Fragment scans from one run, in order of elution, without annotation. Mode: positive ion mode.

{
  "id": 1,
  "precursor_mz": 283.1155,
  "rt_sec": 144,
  "moz": [283.1154,265.1409,251.0896,215.1950,177.9590],
  "abundance": [0.95,1.00,0.44,0.06,0.05]
}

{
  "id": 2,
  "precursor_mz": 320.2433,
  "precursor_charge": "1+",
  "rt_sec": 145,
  "moz": [320.2435,146.1175,86.0965,59.0496],
  "abundance": [0.47,0.20,1.00,0.13]
}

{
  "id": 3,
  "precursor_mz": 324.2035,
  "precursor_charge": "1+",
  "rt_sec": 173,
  "moz": [324.2033,292.1766,136.0618],
  "abundance": [0.50,0.31,1.00]
}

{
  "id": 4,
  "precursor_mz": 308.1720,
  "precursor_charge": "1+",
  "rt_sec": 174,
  "moz": [308.1718,152.0568,136.0618],
  "abundance": [1.00,0.79,0.89]
}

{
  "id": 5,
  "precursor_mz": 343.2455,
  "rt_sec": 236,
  "moz": [343.2455,328.0577,325.0711,313.0350,310.0467,301.0707,297.0761,283.0602,273.0770,259.0601,255.0662,241.0492,231.0653,213.0542,95.0855,85.0284,81.0701],
  "abundance": [1.00,0.23,0.08,0.02,0.03,0.52,0.05,0.16,0.05,0.28,0.03,0.05,0.20,0.04,0.02,0.03,0.02]
}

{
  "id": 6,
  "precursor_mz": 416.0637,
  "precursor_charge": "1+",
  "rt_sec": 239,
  "moz": [363.4421,363.1069,356.0437,296.0230,287.0486,260.0628,254.0105,207.0871,136.0625],
  "abundance": [0.49,0.46,0.70,1.00,0.72,0.77,0.61,0.44,0.63]
}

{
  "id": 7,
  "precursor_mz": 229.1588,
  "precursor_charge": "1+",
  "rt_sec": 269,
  "moz": [229.1606,211.1483,187.1119,185.1323,173.1173,173.0963,169.1011,159.1168,159.0803,155.1067,145.1012,131.0856,119.0856,109.1012,95.0856,81.0701,67.0546,57.0340],
  "abundance": [1.00,0.27,0.09,0.18,0.22,0.07,0.19,0.08,0.12,0.11,0.16,0.14,0.12,0.98,0.09,0.12,0.65,0.12]
}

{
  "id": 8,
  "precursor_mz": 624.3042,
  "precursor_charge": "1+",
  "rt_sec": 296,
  "moz": [624.3041,537.2352,522.3546,501.2584,493.2773,486.3784,465.2823,449.2870,236.1491,184.0734,104.1070,86.0965,86.0600],
  "abundance": [0.19,0.31,0.11,0.24,0.08,0.25,1.00,0.10,0.04,0.32,0.21,0.05,0.04]
}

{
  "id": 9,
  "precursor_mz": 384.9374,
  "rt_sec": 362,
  "moz": [384.9360,356.9430,349.2348,313.0007,306.9494,278.9556,266.0334,242.9787,240.9814,240.0357,238.0389,231.0650,230.0570,225.0119,223.0156,203.0701,188.0466,147.0803],
  "abundance": [0.08,0.11,0.23,0.08,0.10,0.13,0.07,0.15,0.16,0.08,0.29,0.58,0.27,0.06,0.18,0.12,0.34,1.00]
}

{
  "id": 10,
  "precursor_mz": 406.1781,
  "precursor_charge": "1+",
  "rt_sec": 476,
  "moz": [406.1787,370.2016,368.2042,332.2676,332.2278,95.0854],
  "abundance": [0.34,0.11,0.11,0.06,1.00,0.05]
}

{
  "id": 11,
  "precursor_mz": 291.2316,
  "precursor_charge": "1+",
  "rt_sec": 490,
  "moz": [291.2354,245.2261,231.2104,149.1323,147.1168,135.1167,133.1010,121.1012,119.0855,107.0855,105.0698,95.0855,93.0699,91.0544,81.0700,79.0545,69.0702,67.0546],
  "abundance": [1.00,0.26,0.35,0.30,0.27,0.43,0.51,0.39,0.58,0.55,0.32,0.48,0.59,0.23,0.57,0.33,0.23,0.24]
}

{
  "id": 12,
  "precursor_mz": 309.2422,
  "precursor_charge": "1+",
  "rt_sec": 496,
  "moz": [309.2448,291.2325,263.2369,245.2266,165.0911,147.1167,133.1012,121.1012,119.0854,109.1010,97.1012,95.0854,83.0856,81.0701,69.0702,67.0546,57.0704,55.0548],
  "abundance": [0.72,0.66,0.54,0.88,0.62,0.50,0.89,0.43,0.65,0.42,0.64,0.95,0.79,1.00,0.95,0.53,0.45,0.43]
}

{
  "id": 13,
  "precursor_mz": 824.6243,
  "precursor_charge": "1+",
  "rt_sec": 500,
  "moz": [498.3794,480.3682,236.1492,91.8659,58.0654],
  "abundance": [0.37,0.19,1.00,0.06,0.05]
}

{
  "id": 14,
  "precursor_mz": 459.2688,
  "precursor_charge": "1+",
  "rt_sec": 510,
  "moz": [459.2697,403.2029,347.1415,291.0764,91.8670,85.0648,66.9835,66.9413,62.9822,57.0704],
  "abundance": [0.96,0.18,0.16,0.08,0.12,0.13,0.06,0.06,1.00,0.10]
}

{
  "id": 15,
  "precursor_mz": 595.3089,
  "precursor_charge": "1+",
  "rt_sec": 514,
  "moz": [595.3086,479.2608,439.1937,395.2034,379.2083,339.1416,323.1475,239.0888,223.0933,91.8692,75.0808,70.9076,58.9272],
  "abundance": [1.00,0.11,0.13,0.06,0.10,0.33,0.10,0.06,0.05,0.04,0.03,0.03,0.03]
}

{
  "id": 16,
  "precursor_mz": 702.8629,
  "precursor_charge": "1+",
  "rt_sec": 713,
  "moz": [362.9270,294.9390,226.9516,158.9641,90.9766],
  "abundance": [0.16,0.07,1.00,0.59,0.48]
}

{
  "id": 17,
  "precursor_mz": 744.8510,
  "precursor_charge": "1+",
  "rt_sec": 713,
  "moz": [492.8329,392.0805,336.9275,327.3420,269.9004,226.9507,200.9522,198.1751,91.8656,90.9764,64.9778],
  "abundance": [0.06,0.04,0.19,0.05,0.05,0.04,1.00,0.04,0.05,0.09,0.59]
}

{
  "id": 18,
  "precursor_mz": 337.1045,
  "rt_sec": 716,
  "moz": [337.1049,271.1028,264.2928,200.9518,185.1602,95.0853,93.8692,91.0776,90.9761,81.0699,64.9778],
  "abundance": [0.76,0.05,0.06,0.15,0.05,0.06,0.06,0.06,0.05,0.05,1.00]
}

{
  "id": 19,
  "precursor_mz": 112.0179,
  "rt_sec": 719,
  "moz": [106.9629,98.0072,89.0020,88.9524,88.0043,70.9421],
  "abundance": [0.20,0.42,0.90,0.69,0.05,1.00]
}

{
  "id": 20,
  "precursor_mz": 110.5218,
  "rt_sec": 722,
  "moz": [97.0095,96.0092,90.9476,88.0041,87.0041,77.9989,72.9373],
  "abundance": [0.06,0.06,0.05,0.17,1.00,0.17,0.04]
}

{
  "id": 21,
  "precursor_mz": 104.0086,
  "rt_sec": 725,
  "moz": [99.0032,97.0076,78.9972,62.9294,60.9869],
  "abundance": [0.08,1.00,0.15,0.46,0.05]
}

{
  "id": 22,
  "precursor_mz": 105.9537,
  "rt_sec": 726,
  "moz": [99.0033,97.0077,78.9973,64.9276,60.9869],
  "abundance": [0.11,1.00,0.14,0.94,0.05]
}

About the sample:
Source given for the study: environmental samples
Mass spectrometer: Q Exactive
Study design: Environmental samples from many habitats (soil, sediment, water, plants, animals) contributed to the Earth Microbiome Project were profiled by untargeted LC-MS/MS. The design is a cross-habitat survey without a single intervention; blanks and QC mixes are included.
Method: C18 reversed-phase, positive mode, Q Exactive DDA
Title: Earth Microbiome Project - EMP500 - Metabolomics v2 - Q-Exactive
